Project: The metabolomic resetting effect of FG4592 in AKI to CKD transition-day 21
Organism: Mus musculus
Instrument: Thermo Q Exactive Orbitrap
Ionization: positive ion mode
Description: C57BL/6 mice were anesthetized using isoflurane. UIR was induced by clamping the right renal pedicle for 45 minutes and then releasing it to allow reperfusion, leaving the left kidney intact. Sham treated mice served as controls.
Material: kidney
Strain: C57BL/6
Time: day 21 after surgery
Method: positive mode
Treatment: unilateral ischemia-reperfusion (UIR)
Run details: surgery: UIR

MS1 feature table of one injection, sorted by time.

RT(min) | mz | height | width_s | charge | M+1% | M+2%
10.35 | 153.1 | 2.1e5 | 23 | - | - | -
10.38 | 171.1 | 2.1e6 | 9 | - | - | -
10.38 | 166.1 | 1.9e6 | 18 | - | - | -
10.38 | 174.2 | 2.9e5 | 24 | - | - | -
10.40 | 256.2 | 4.1e5 | 20 | - | - | -
10.43 | 114.1 | 5.1e5 | 9 | - | - | -
10.43 | 187.1 | 2.9e5 | 8 | - | - | -
10.43 | 237.2 | 2.9e5 | 21 | - | - | -
10.43 | 185.1 | 2.4e5 | 30 | - | - | -
10.43 | 169.1 | 2.2e5 | 11 | - | - | -
10.45 | 155.0 | 3.4e6 | 183 | 1 | 6 | 11
10.45 | 132.1 | 3.3e6 | 6 | - | - | -
10.45 | 144.1 | 1.1e6 | 90 | - | - | -
10.45 | 104.1 | 8.9e5 | 20 | - | - | -
10.45 | 139.0 | 8.1e5 | 120 | - | - | -
10.45 | 112.0 | 7.0e5 | 11 | - | - | -
10.45 | 167.0 | 5.8e5 | 205 | - | - | -
10.45 | 548.3 | 5.1e5 | 6 | - | - | -
10.45 | 146.1 | 4.6e5 | 36 | 1 | 16 | -
10.45 | 141.1 | 4.2e5 | 27 | - | - | -
10.45 | 128.1 | 3.2e5 | 18 | - | - | -
10.45 | 119.1 | 2.6e5 | 64 | - | - | -
10.45 | 100.1 | 2.5e5 | 12 | - | - | -
10.48 | 255.1 | 1.9e6 | 6 | - | - | -
10.48 | 114.1 | 1.7e6 | 12 | - | - | -
10.48 | 200.0 | 8.3e5 | 6 | 1 | 19 | -
10.48 | 121.0 | 3.5e5 | 11 | - | - | -
10.48 | 799.1 | 2.3e5 | 17 | - | - | -
10.50 | 315.1 | 1.5e6 | 6 | 1 | 19 | -
10.53 | 132.1 | 3.3e6 | 4 | - | - | -
10.53 | 116.1 | 2.6e6 | 23 | - | - | -
10.53 | 878.6 | 2.3e5 | 11 | - | - | -
10.56 | 592.4 | 4.7e5 | 6 | - | - | -
10.56 | 496.3 | 3.5e5 | 7 | - | - | -
10.56 | 169.1 | 2.4e5 | 18 | - | - | -
10.56 | 410.2 | 2.2e5 | 12 | - | - | -
10.58 | 514.3 | 8.9e5 | 6 | - | - | -
10.58 | 291.1 | 4.5e5 | 5 | - | - | -
10.58 | 152.0 | 4.0e5 | 6 | - | - | -
10.61 | 132.1 | 3.4e6 | 14 | - | - | -
10.61 | 120.1 | 1.2e6 | 32 | - | - | -
10.61 | 129.1 | 5.5e5 | 9 | - | - | -
10.61 | 151.1 | 5.5e5 | 38 | - | - | -
10.61 | 94.0 | 4.8e5 | 209 | - | - | -
10.61 | 156.0 | 3.7e5 | 47 | - | - | -
10.61 | 206.1 | 3.1e5 | 38 | - | - | -
10.61 | 180.1 | 2.4e5 | 70 | - | - | -
10.63 | 104.1 | 1.1e6 | 21 | - | - | -
10.63 | 176.1 | 1.0e6 | 6 | - | - | -
10.63 | 136.1 | 9.0e5 | 21 | 1 | 19 | 9
10.63 | 201.1 | 2.6e5 | 14 | - | - | -
10.63 | 135.1 | 2.4e5 | 8 | - | - | -
10.66 | 335.2 | 3.0e6 | 8 | 1 | 8 | -
10.66 | 200.1 | 2.6e6 | 6 | 1 | 12 | -
10.66 | 394.2 | 2.2e6 | 8 | - | - | -
10.66 | 114.1 | 1.7e6 | 9 | - | - | -
10.66 | 317.2 | 1.7e6 | 6 | - | - | -
10.66 | 285.1 | 8.4e5 | 5 | - | - | -
10.66 | 409.2 | 6.5e5 | 11 | - | - | -
10.66 | 224.1 | 6.4e5 | 11 | - | - | -
10.66 | 151.1 | 4.4e5 | 6 | - | - | -
10.66 | 146.1 | 3.7e5 | 6 | - | - | -
10.66 | 187.1 | 3.4e5 | 12 | - | - | -
10.68 | 388.3 | 5.3e5 | 6 | - | - | -
10.68 | 206.1 | 2.6e5 | 8 | - | - | -
10.68 | 125.1 | 2.1e5 | 30 | - | - | -
10.71 | 237.1 | 6.4e5 | 6 | - | - | -
10.71 | 114.1 | 5.2e5 | 20 | - | - | -
10.71 | 680.4 | 4.8e5 | 8 | - | - | -
10.71 | 439.2 | 4.3e5 | 6 | - | - | -
10.71 | 181.1 | 3.4e5 | 8 | - | - | -
10.73 | 101.1 | 6.7e5 | 6 | - | - | -
10.73 | 110.5 | 3.7e5 | 32 | - | - | -
10.76 | 112.0 | 6.7e5 | 18 | - | - | -
10.76 | 129.1 | 5.6e5 | 32 | - | - | -
10.76 | 193.1 | 4.3e5 | 6 | - | - | -
10.76 | 187.1 | 2.8e5 | 6 | - | - | -
10.76 | 146.1 | 2.7e5 | 15 | - | - | -
10.76 | 133.1 | 2.3e5 | 17 | - | - | -
10.78 | 101.1 | 2.0e6 | 24 | - | - | -
10.78 | 111.1 | 6.9e5 | 33 | - | - | -
10.78 | 122.5 | 6.6e5 | 174 | - | - | -
10.78 | 724.5 | 2.9e5 | 6 | 1 | 29 | -
10.78 | 237.2 | 2.6e5 | 15 | - | - | -
10.81 | 123.1 | 1.1e6 | 6 | 1 | 10 | -
10.81 | 496.3 | 7.3e5 | 6 | 1 | 33 | -
10.81 | 141.1 | 4.3e5 | 9 | - | - | -
10.81 | 110.5 | 3.9e5 | 6 | - | - | -
10.81 | 211.2 | 2.7e5 | 6 | - | - | -
10.81 | 100.1 | 2.6e5 | 18 | - | - | -
10.81 | 181.1 | 2.4e5 | 12 | - | - | -
10.84 | 114.1 | 1.7e6 | 9 | - | - | -
10.84 | 288.2 | 1.1e6 | 6 | - | - | -
10.84 | 310.2 | 9.7e5 | 6 | - | - | -
10.84 | 256.3 | 7.7e5 | 26 | - | - | -
10.84 | 194.1 | 6.4e5 | 11 | - | - | -
10.84 | 224.1 | 6.2e5 | 15 | - | - | -
10.84 | 284.3 | 5.0e5 | 32 | - | - | -
10.84 | 152.1 | 2.3e5 | 15 | - | - | -
10.86 | 114.1 | 6.5e5 | 33 | - | - | -
